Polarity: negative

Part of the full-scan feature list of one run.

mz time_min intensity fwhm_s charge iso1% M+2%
135.900 12.46 9.1e0 10 - - -
309.167 12.46 8.1e0 4 - - -
233.151 12.46 3.0e0 6 - - -
125.879 12.48 1.9e1 3 - - -
183.015 12.48 1.0e1 4 - - -
206.974 12.49 1.2e1 10 - - -
272.789 12.50 1.5e1 4 - - -
168.991 12.50 7.1e0 4 - - -
114.932 12.51 1.8e1 5 - - -
101.931 12.51 1.4e1 10 - - -
134.985 12.52 1.0e1 9 - - -
216.849 12.53 1.4e1 4 - - -
118.015 12.53 4.1e0 4 - - -
162.842 12.56 1.7e1 4 - - -
127.873 12.56 1.6e1 7 - - -
137.009 12.57 2.6e1 25 - - -
309.177 12.57 1.3e1 4 - - -
118.991 12.57 9.5e0 9 - - -
199.852 12.57 1.9e1 7 - - -
155.867 12.57 1.5e1 6 - - -
118.927 12.59 2.3e1 5 - - -
170.837 12.59 1.7e1 4 - - -
146.935 12.59 9.1e0 3 - - -
174.835 12.60 2.1e1 4 - - -
159.867 12.60 1.2e1 7 - - -
173.871 12.63 1.1e1 4 - - -
172.874 12.63 7.6e0 4 - - -
162.986 12.63 5.5e0 3 - - -
134.895 12.63 3.5e1 11 - - -
125.927 12.63 1.9e1 11 - - -
178.869 12.64 5.8e0 3 - - -
271.876 12.64 4.1e0 5 - - -
172.831 12.66 1.6e1 2 - - -
199.807 12.66 1.0e1 4 - - -
142.943 12.66 5.1e0 4 - - -
200.855 12.67 1.5e1 10 - - -
134.989 12.67 8.1e0 4 - - -
114.934 12.68 1.6e1 4 - - -
120.902 12.68 6.9e0 4 - - -
102.949 12.68 1.7e1 5 - - -
145.931 12.68 8.1e0 3 - - -
476.214 12.68 7.1e0 5 - - -
173.868 12.69 8.7e0 4 - - -
135.895 12.69 7.3e0 4 - - -
126.931 12.69 7.1e0 8 - - -
102.946 12.70 1.9e1 5 - - -
136.892 12.71 2.0e1 10 - - -
113.927 12.71 1.2e1 5 - - -
421.223 12.71 7.5e0 3 - - -
300.878 12.72 5.1e0 6 - - -
287.782 12.72 5.1e0 3 - - -
309.180 12.73 1.7e1 4 - - -
125.874 12.74 2.3e1 23 - - -
170.836 12.74 2.2e1 8 - - -
162.983 12.74 1.4e1 5 - - -
208.827 12.74 5.5e0 3 - - -
195.810 12.74 1.2e1 4 - - -
144.921 12.75 1.6e1 7 - - -
168.836 12.75 1.4e1 8 - - -
206.974 12.75 1.0e1 3 - - -
293.182 12.75 9.1e0 8 - - -
272.792 12.75 7.1e0 5 - - -
706.437 12.75 3.0e0 4 - - -
118.988 12.76 6.1e0 4 - - -
137.007 12.77 2.3e1 6 - - -
123.905 12.77 9.1e0 6 - - -
153.873 12.77 7.1e0 5 - - -
353.202 12.77 5.1e0 4 - - -
161.869 12.78 1.1e1 3 - - -
272.792 12.79 7.1e0 5 - - -
122.896 12.79 5.1e0 5 - - -
216.855 12.80 1.2e1 5 - - -
265.149 12.81 7.1e0 3 - - -
486.296 12.82 1.9e1 3 - - -
405.273 12.83 2.0e1 9 - - -
162.986 12.83 1.0e1 3 - - -
279.162 12.83 8.1e0 6 - - -
445.244 12.83 8.1e0 4 - - -
310.178 12.83 4.8e0 5 - - -
118.926 12.84 1.2e1 8 - - -
101.932 12.84 1.1e1 14 - - -
162.841 12.85 1.8e1 5 - - -
134.989 12.85 1.0e1 6 - - -
199.803 12.85 8.1e0 4 - - -
176.852 12.85 5.5e0 5 - - -
293.179 12.86 6.1e0 6 - - -
136.892 12.88 2.2e1 6 - - -
167.860 12.88 4.1e0 3 - - -
114.939 12.89 1.5e1 10 - - -
123.902 12.89 9.2e0 3 - - -
113.928 12.89 9.0e0 6 - - -
183.019 12.89 8.1e0 7 - - -
195.812 12.90 1.3e1 5 - - -
465.284 12.90 6.1e0 3 - - -
542.749 12.90 4.1e0 7 - - -
137.009 12.90 3.0e1 14 - - -
197.852 12.91 7.1e0 9 - - -
180.903 12.91 4.1e0 5 - - -
197.809 12.92 1.9e1 4 - - -
128.926 12.93 9.3e0 9 - - -
218.862 12.93 3.0e0 4 - - -
125.925 12.94 1.8e1 3 - - -
118.986 12.94 6.1e0 5 - - -
497.713 12.94 3.0e0 4 - - -
172.829 12.96 1.9e1 6 - - -
309.173 12.96 1.8e1 7 - - -
134.984 12.96 8.1e0 6 - - -
178.982 12.96 5.1e0 7 - - -
405.266 12.96 2.4e1 4 - - -
127.871 12.96 8.9e0 5 - - -
210.819 12.96 7.1e0 4 - - -
201.858 12.96 5.1e0 4 - - -
299.272 12.97 6.9e0 6 - - -
187.983 12.97 5.1e0 5 - - -
186.894 12.97 4.1e0 4 - - -
101.942 12.98 8.1e0 5 - - -
118.931 12.99 1.3e1 4 - - -
174.828 12.99 1.0e1 6 - - -
117.928 13.00 3.1e1 18 - - -
136.890 13.00 2.5e1 8 - - -
486.275 13.01 1.6e1 7 - - -
132.914 13.01 8.1e0 4 - - -
199.856 13.03 2.0e1 7 - - -
135.895 13.03 6.1e0 4 - - -
190.854 13.04 5.1e0 5 - - -
249.155 13.04 4.1e0 5 - - -
405.274 13.05 1.8e1 6 - - -
309.177 13.07 2.2e1 4 - - -
127.873 13.07 1.2e1 4 - - -
137.011 13.07 2.2e1 3 - - -
144.923 13.07 1.5e1 10 - - -
112.986 13.08 1.6e1 8 - - -
169.872 13.08 6.1e0 3 - - -
102.943 13.09 2.3e1 4 - - -
195.812 13.09 1.2e1 7 - - -
217.860 13.09 6.1e0 3 - - -
381.219 13.09 5.1e0 4 - - -
137.006 13.11 2.6e1 4 - - -
172.860 13.11 7.5e0 2 - - -
163.872 13.11 5.1e0 4 - - -
170.834 13.12 2.5e1 7 - - -
299.262 13.12 1.4e1 4 - - -
103.926 13.12 5.1e0 6 - - -
316.765 13.12 4.1e0 5 - - -
234.828 13.12 7.8e0 5 - - -
101.927 13.13 9.1e0 3 - - -
465.306 13.13 5.1e0 4 - - -
271.797 13.14 3.0e0 3 - - -
135.903 13.15 9.1e0 3 - - -
134.988 13.15 7.5e0 10 - - -
199.851 13.16 2.4e1 6 - - -
183.008 13.16 8.1e0 5 - - -
167.862 13.16 3.0e0 5 - - -
344.866 13.17 9.1e0 6 - - -
637.151 13.17 5.8e0 5 - - -
168.835 13.18 2.0e1 5 - - -
113.923 13.18 7.4e0 7 - - -
405.279 13.18 2.8e1 4 - - -
201.855 13.18 6.1e0 6 - - -
141.868 13.19 6.1e0 5 - - -
144.926 13.21 9.8e0 3 - - -
137.007 13.22 2.5e1 2 - - -
118.931 13.22 1.5e1 4 - - -
145.930 13.23 6.8e0 4 - - -
134.895 13.25 3.7e1 10 - - -
137.011 13.25 2.0e1 3 - - -
496.718 13.25 4.1e0 4 - - -
172.831 13.26 2.2e1 9 - - -
741.472 13.26 4.4e0 4 - - -
195.810 13.27 9.6e0 4 - - -
180.867 13.27 6.1e0 4 - - -
125.929 13.28 2.3e1 17 - - -
160.847 13.28 1.6e1 8 - - -
127.872 13.28 9.1e0 2 - - -
705.438 13.28 7.1e0 8 - - -
155.867 13.28 5.1e0 5 - - -
170.832 13.29 3.0e1 6 - - -
163.860 13.29 1.2e1 5 - - -
264.172 13.29 7.1e0 7 - - -
344.870 13.29 6.1e0 5 - - -
103.922 13.29 5.1e0 8 - - -
102.948 13.31 1.7e1 6 - - -
119.916 13.33 5.1e0 5 - - -
132.912 13.33 4.1e0 4 - - -
477.213 13.34 5.1e0 4 - - -
293.174 13.34 1.2e1 3 - - -
101.929 13.34 9.8e0 7 - - -
210.817 13.34 5.1e0 7 - - -
787.486 13.35 5.1e0 6 - - -
118.905 13.36 6.8e0 5 - - -
176.831 13.36 5.1e0 5 - - -
146.932 13.37 1.5e1 4 - - -
199.851 13.39 2.9e1 10 - - -
134.986 13.39 9.1e0 2 - - -
102.948 13.41 1.2e1 4 - - -
127.879 13.41 6.2e0 3 - - -
457.810 13.41 6.1e0 5 - - -
309.176 13.42 1.7e1 4 - - -
174.833 13.42 1.2e1 7 - - -
486.288 13.44 1.7e1 6 - - -
113.928 13.45 1.3e1 4 - - -
928.410 13.45 7.1e0 5 - - -
885.391 13.45 4.1e0 5 - - -
183.017 13.45 8.1e0 4 - - -
912.437 13.45 3.0e0 4 - - -
168.837 13.46 1.7e1 7 - - -
200.858 13.46 1.4e1 5 - - -
141.865 13.46 4.1e0 3 - - -
172.833 13.47 2.3e1 13 - - -
112.984 13.47 1.3e1 5 - - -
144.927 13.47 1.2e1 4 - - -
103.921 13.47 6.2e0 4 - - -
170.832 13.48 2.0e1 3 - - -
173.878 13.48 7.1e0 8 - - -
311.168 13.49 2.5e1 6 - - -
125.931 13.49 1.9e1 7 - - -
101.936 13.50 1.0e1 6 - - -
114.934 13.50 1.5e1 6 - - -
118.929 13.50 1.0e1 4 - - -
159.871 13.51 7.1e0 3 - - -
234.812 13.51 4.4e0 5 - - -
714.184 13.51 4.1e0 5 - - -
125.872 13.53 1.1e1 5 - - -
206.976 13.54 1.0e1 6 - - -
405.267 13.55 2.7e1 6 - - -
136.893 13.55 2.1e1 16 - - -
705.445 13.55 9.1e0 4 - - -
205.840 13.55 5.1e0 5 - - -
137.006 13.56 2.3e1 6 - - -
201.855 13.57 6.1e0 4 - - -
197.864 13.57 5.1e0 8 - - -
216.853 13.58 1.4e1 5 - - -
174.826 13.58 8.7e0 6 - - -
161.860 13.58 7.5e0 6 - - -
311.171 13.59 1.7e1 4 - - -
353.206 13.59 1.1e1 4 - - -
123.908 13.59 7.1e0 4 - - -
751.480 13.59 5.1e0 3 - - -
162.981 13.61 6.1e0 13 - - -
138.870 13.61 3.0e0 3 - - -
112.984 13.61 1.6e1 8 - - -
199.851 13.62 2.8e1 7 - - -
136.890 13.63 2.0e1 6 - - -
144.919 13.63 1.8e1 7 - - -
183.014 13.63 8.1e0 7 - - -
200.855 13.64 2.1e1 9 - - -
197.854 13.64 8.1e0 4 - - -
180.863 13.65 1.0e1 6 - - -
125.931 13.66 2.3e1 9 - - -
486.286 13.66 1.5e1 6 - - -
841.367 13.66 4.1e0 5 - - -
118.927 13.67 1.3e1 4 - - -
113.924 13.67 1.1e1 7 - - -
164.836 13.67 5.1e0 10 - - -
178.978 13.67 5.1e0 7 - - -
174.863 13.67 1.9e1 6 - - -
160.844 13.67 1.2e1 7 - - -
128.928 13.67 9.1e0 6 - - -
208.827 13.68 9.1e0 4 - - -
172.831 13.69 2.5e1 4 - - -
927.497 13.70 8.1e0 3 - - -
325.185 13.71 2.0e1 4 - - -
125.871 13.71 9.1e0 5 - - -
109.939 13.71 5.1e0 6 - - -
141.923 13.71 4.1e0 4 - - -
160.847 13.72 1.4e1 4 - - -
153.863 13.72 6.1e0 4 - - -
161.862 13.73 7.1e0 4 - - -
206.821 13.73 5.2e0 7 - - -
164.836 13.73 5.1e0 10 - - -
144.924 13.74 1.9e1 10 - - -
401.806 13.74 7.1e0 5 - - -
197.860 13.75 1.0e1 3 - - -
206.974 13.75 8.1e0 10 - - -
155.868 13.75 6.1e0 6 - - -
705.461 13.76 9.1e0 4 - - -
210.826 13.76 8.1e0 6 - - -
102.946 13.78 1.5e1 5 - - -
113.926 13.78 1.3e1 4 - - -
123.909 13.78 7.9e0 7 - - -
199.801 13.78 7.1e0 3 - - -
310.738 13.78 4.1e0 4 - - -
137.892 13.78 4.1e0 5 - - -
184.864 13.79 6.4e0 5 - - -
200.858 13.80 1.9e1 8 - - -
486.294 13.80 1.7e1 4 - - -
208.830 13.80 1.2e1 8 - - -
142.943 13.80 8.0e0 5 - - -
126.933 13.81 7.1e0 4 - - -
189.851 13.81 5.2e0 4 - - -
263.164 13.82 7.1e0 3 - - -
103.924 13.82 4.1e0 4 - - -
405.273 13.83 2.2e1 5 - - -
272.791 13.83 1.1e1 5 - - -
390.725 13.83 3.0e0 3 - - -
383.715 13.83 3.0e0 4 - - -
370.794 13.83 3.0e0 4 - - -
172.828 13.83 1.7e1 5 - - -
137.008 13.84 2.5e1 5 - - -
125.927 13.84 2.1e1 12 - - -
293.174 13.84 1.3e1 11 - - -
311.165 13.84 8.1e0 5 - - -
128.929 13.84 5.1e0 5 - - -
816.527 13.84 4.1e0 3 - - -
118.926 13.85 1.7e1 4 - - -
676.547 13.85 3.0e0 4 - - -
136.893 13.87 2.4e1 7 - - -
159.871 13.87 6.1e0 4 - - -
171.829 13.87 5.1e0 5 - - -
118.902 13.88 1.2e1 5 - - -
168.837 13.89 1.9e1 4 - - -
162.843 13.89 9.1e0 10 - - -
162.980 13.89 5.1e0 7 - - -
485.279 13.89 3.6e1 11 - - -
405.264 13.89 2.4e1 11 - - -
162.984 13.89 5.5e0 6 - - -
163.862 13.90 8.1e0 3 - - -
713.411 13.90 5.4e0 4 - - -
348.736 13.90 3.0e0 4 - - -
113.926 13.91 1.5e1 5 - - -
475.812 13.91 3.0e0 4 - - -
293.182 13.92 1.4e1 7 - - -
114.934 13.93 2.1e1 18 - - -
265.143 13.93 6.1e0 4 - - -
216.853 13.94 1.6e1 5 - - -
197.802 13.94 1.0e1 8 - - -
197.860 13.94 9.1e0 5 - - -
430.807 13.94 6.1e0 4 - - -
406.284 13.94 5.1e0 3 - - -
276.796 13.94 4.5e0 4 - - -
180.852 13.95 7.1e0 2 - - -
207.841 13.95 6.1e0 7 - - -
144.925 13.96 1.5e1 5 - - -
112.986 13.96 1.5e1 4 - - -
174.833 13.96 1.1e1 5 - - -
518.967 13.96 6.3e0 7 - - -
163.899 13.96 5.1e0 4 - - -
300.865 13.96 4.1e0 4 - - -
809.523 13.96 4.1e0 4 - - -
167.867 13.96 3.0e0 4 - - -
208.825 13.97 1.2e1 3 - - -
127.876 13.97 5.1e0 4 - - -
102.934 13.98 1.4e1 8 - - -
195.816 13.99 1.1e1 6 - - -
161.865 13.99 1.1e1 4 - - -
695.516 13.99 5.1e0 3 - - -
405.274 14.00 1.9e1 8 - - -
123.898 14.00 1.2e1 3 - - -
174.829 14.01 1.0e1 4 - - -
136.891 14.02 2.8e1 5 - - -
485.274 14.03 2.7e1 7 - - -
162.838 14.03 8.7e0 4 - - -
180.857 14.03 8.1e0 4 - - -
353.205 14.05 1.3e1 10 - - -
234.811 14.05 5.1e0 5 - - -
159.874 14.05 7.1e0 4 - - -
114.937 14.06 2.3e1 9 - - -
136.894 14.07 2.5e1 4 - - -
146.942 14.08 7.9e0 4 - - -
137.012 14.09 2.1e1 14 - - -
234.819 14.09 1.4e1 4 - - -
272.790 14.09 9.8e0 6 - - -
155.870 14.09 6.1e0 4 - - -
136.890 14.11 2.5e1 4 - - -
125.927 14.11 2.5e1 14 - - -
293.178 14.11 1.7e1 4 - - -
321.203 14.12 6.1e0 4 - - -
113.925 14.13 1.7e1 18 - - -
339.192 14.15 4.1e0 5 - - -
102.938 14.16 2.5e1 3 - - -
200.857 14.17 2.7e1 3 - - -
159.871 14.17 8.9e0 7 - - -
199.850 14.19 2.9e1 6 - - -
180.858 14.19 1.1e1 7 - - -
839.477 14.19 4.1e0 4 - - -
137.007 14.22 1.8e1 4 - - -
118.905 14.22 1.0e1 4 - - -
128.927 14.22 7.4e0 4 - - -
405.274 14.22 2.2e1 6 - - -
113.930 14.23 1.8e1 4 - - -
174.830 14.23 1.5e1 6 - - -
144.924 14.24 2.6e1 17 - - -
447.247 14.24 7.9e0 6 - - -
114.934 14.26 2.3e1 6 - - -
101.930 14.26 1.6e1 8 - - -
353.202 14.27 1.2e1 9 - - -
136.888 14.27 2.6e1 7 - - -
135.896 14.30 8.3e0 4 - - -
218.828 14.32 7.1e0 4 - - -
160.843 14.33 7.1e0 5 - - -
102.936 14.33 1.8e1 9 - - -
486.273 14.34 1.2e1 5 - - -
485.286 14.35 2.4e1 10 - - -
112.981 14.35 1.2e1 5 - - -
272.794 14.36 1.6e1 5 - - -
180.862 14.36 1.1e1 5 - - -
172.866 14.36 9.6e0 5 - - -
172.832 14.37 2.5e1 6 - - -
421.225 14.37 2.2e1 9 - - -
197.858 14.37 9.1e0 4 - - -
